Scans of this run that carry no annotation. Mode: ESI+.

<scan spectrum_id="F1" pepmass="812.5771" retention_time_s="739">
<mz_array>135.1066 150.1287 151.1314 151.1552 158.9660 184.0780 226.9545 242.9201 263.1681 265.9635 270.9760 333.9478 336.9323 338.9563 354.2804 360.9418 362.9420 391.2017 404.9228 430.9199 445.9747 447.9059 469.9241 472.9108 474.9481 608.8834 626.5266 651.9003 668.5349 743.5814 752.5455 769.5709 783.5671 787.8421 798.5590 810.6255</mz_array>
<intensity_array>67 1000 222 63 73 122 319 62 62 139 176 83 95 69 73 76 73 74 114 181 78 73 170 65 124 62 66 73 86 96 71 75 69 74 62 65</intensity_array>
</scan>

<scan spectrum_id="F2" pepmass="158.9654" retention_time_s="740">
<mz_array>116.0600 131.0724 143.0789 144.0809 146.0856</mz_array>
<intensity_array>444 393 363 341 1000</intensity_array>
</scan>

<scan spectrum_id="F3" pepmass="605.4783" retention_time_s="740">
<mz_array>129.9872 158.9662 200.9538 209.1073 226.9506 235.1266 238.0470 239.9699 257.2834 265.9608 268.9366 270.9803 271.1146 298.9267 336.9306 355.2888 361.1725 377.3254 379.9122 383.3180 401.1643 407.3150 434.8984 469.9336 495.4458 496.4420 497.4269 502.8658 514.8975 517.4230 518.4396 535.4476 602.8630 603.4487 603.5082 605.4829</mz_array>
<intensity_array>206 351 920 233 1000 183 187 210 195 866 172 183 179 298 221 168 187 179 160 447 183 191 221 206 233 164 172 183 179 382 164 195 202 218 168 752</intensity_array>
</scan>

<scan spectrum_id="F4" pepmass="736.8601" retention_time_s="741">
<mz_array>129.9901 135.0045 184.0735 201.9603 226.9545 227.9466 265.9682 270.9868 327.0231 362.9293 378.9005 394.8948 395.9000 396.9144 414.3697 430.9205 446.9045 447.9228 456.2250 462.8805 467.8607 472.2360 474.9607 498.9138 504.8940 542.9434 566.8846 583.8695 605.4545 605.4675 634.8834 667.5268 670.6205 701.8578 710.5208 734.5793</mz_array>
<intensity_array>173 216 645 199 1000 216 498 173 307 563 173 182 173 234 177 359 238 216 208 182 195 186 255 498 251 195 216 195 251 195 242 177 173 195 195 818</intensity_array>
</scan>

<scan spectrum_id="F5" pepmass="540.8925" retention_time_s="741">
<mz_array>124.0820 129.9873 134.0166 135.0024 140.9609 144.9322 150.1292 158.9639 181.0879 197.9760 200.9529 201.0252 203.0364 226.9518 230.9310 242.9449 265.9788 270.9846 282.3177 298.9989 300.2943 313.1270 339.1469 351.1295 362.9258 367.7263 371.1538 381.2984 408.2548 426.2878 475.3463 492.5430 506.8501 507.3117 538.4775 538.5991</mz_array>
<intensity_array>79 216 135 314 201 109 114 297 98 90 1000 146 107 330 116 94 107 85 144 107 140 85 100 103 120 79 131 79 109 87 98 92 94 100 90 131</intensity_array>
</scan>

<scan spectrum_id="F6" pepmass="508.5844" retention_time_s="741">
<mz_array>129.9878 140.9609 148.0540 149.1044 158.9626 175.0358 200.9524 201.9489 211.1007 226.9591 235.0961 237.9825 240.2753 241.9100 252.9064 256.2979 262.9518 272.3284 284.3372 302.1733 324.9318 371.1730 372.1705 384.8938 395.1757 417.2348 425.2242 441.3008 459.8412 464.5090 503.3345 504.6928 506.3394 506.3932 508.5847</mz_array>
<intensity_array>48 43 46 41 174 34 51 37 62 59 47 54 61 46 66 46 25 48 55 28 39 62 37 40 36 63 31 58 37 80 26 44 27 35 1000</intensity_array>
</scan>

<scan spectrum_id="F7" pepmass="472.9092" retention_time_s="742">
<mz_array>116.0514 129.9915 130.9904 132.9882 135.0051 135.0508 158.9654 200.9535 200.9998 202.2177 203.0648 267.1185 270.9737 297.3322 313.2150 339.1542 363.1799 371.1806 423.3303 430.2706 458.3274 470.2357 471.3270 471.3714</mz_array>
<intensity_array>346 374 439 505 916 421 1000 495 458 234 448 495 383 505 383 365 458 280 365 421 561 327 626 514</intensity_array>
</scan>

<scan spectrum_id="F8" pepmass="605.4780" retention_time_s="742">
<mz_array>90.9753 129.9876 158.9634 162.9427 197.9760 200.9547 214.9961 221.9797 226.9545 233.1593 253.1059 265.9671 300.2874 320.1708 331.1895 336.9341 349.2376 352.8957 355.2775 378.2538 383.3257 384.3313 399.8459 405.2885 422.8718 437.1715 437.2007 466.8195 466.8583 495.4497 496.4403 518.4421 538.8333 539.3138 603.3224 605.4810</mz_array>
<intensity_array>154 671 456 195 141 1000 188 148 503 151 154 775 188 161 171 181 141 141 144 171 211 201 174 191 201 154 158 144 158 305 151 148 158 188 144 329</intensity_array>
</scan>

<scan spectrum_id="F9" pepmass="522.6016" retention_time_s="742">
<mz_array>135.0022 140.9657 158.9677 172.0104 226.9494 228.0488 230.9359 233.1289 252.8811 253.1027 258.8916 268.2923 268.9529 270.9213 299.9323 308.9012 337.2108 337.9348 342.9398 353.2061 366.9139 371.1423 388.1256 431.8490 436.4769 457.3351 519.4416 519.5640 520.2493 520.5741 520.8214 522.6027</mz_array>
<intensity_array>173 149 177 127 211 186 211 99 146 158 170 139 142 93 136 149 136 164 115 130 115 155 177 43 173 127 74 105 105 130 105 1000</intensity_array>
</scan>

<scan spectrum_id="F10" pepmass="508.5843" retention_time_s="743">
<mz_array>123.0400 129.9878 135.0045 158.9685 169.0037 226.9411 235.1296 236.9857 239.1229 242.9418 244.9748 256.2979 263.1132 269.9525 270.3091 284.2936 286.8766 299.9977 305.1628 324.9211 327.1526 336.9368 366.3690 371.1538 371.1883 379.2104 417.3568 432.9043 438.2499 440.1685 464.5130 477.2966 505.7306 506.3490 506.4828 508.5848</mz_array>
<intensity_array>61 61 54 56 61 43 75 64 66 86 71 58 71 60 53 38 64 57 56 62 76 54 45 86 65 86 69 56 54 52 69 37 39 61 65 1000</intensity_array>
</scan>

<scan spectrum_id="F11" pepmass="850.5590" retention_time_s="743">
<mz_array>146.9855 150.1390 158.9648 184.0729 185.0706 192.0445 200.9490 226.9533 228.9573 265.9715 336.9409 375.9292 378.9040 401.9523 404.9360 422.8923 430.9172 440.9455 443.9251 448.9469 472.9022 474.9624 499.9112 519.8998 553.3292 599.8615 600.5246 685.4467 692.8080 692.8447 723.5078 782.5724 783.5800 784.6027 811.0477 833.6763</mz_array>
<intensity_array>216 342 459 261 338 248 225 563 234 216 284 225 455 324 243 212 604 234 212 275 302 248 257 225 230 302 248 225 252 243 221 1000 239 270 243 221</intensity_array>
</scan>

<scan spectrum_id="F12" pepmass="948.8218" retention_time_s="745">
<mz_array>216.9206 226.9570 262.3132 265.9656 302.9765 312.0538 329.2619 336.9317 365.0863 406.9591 425.2242 430.9116 469.9326 472.9064 474.9439 476.2232 487.9690 540.9001 568.8955 579.9136 605.9034 648.8702 676.8763 677.9020 678.9092 702.8547 720.8871 735.5109 751.5303 782.5887 783.7806 790.5873 809.5842 810.6309 814.5157 831.0924</mz_array>
<intensity_array>315 492 228 492 330 284 315 442 249 239 259 1000 645 325 264 330 279 360 239 228 269 223 376 259 239 411 289 239 228 320 249 279 249 289 249 254</intensity_array>
</scan>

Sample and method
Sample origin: Homo sapiens
Instrument: maXis
Extract: ethyl acetate then methanol
Method: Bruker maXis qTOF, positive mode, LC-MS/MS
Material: sputum
Clinical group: cystic fibrosis
Data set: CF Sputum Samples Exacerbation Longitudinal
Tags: cystic fibrosis, sputum
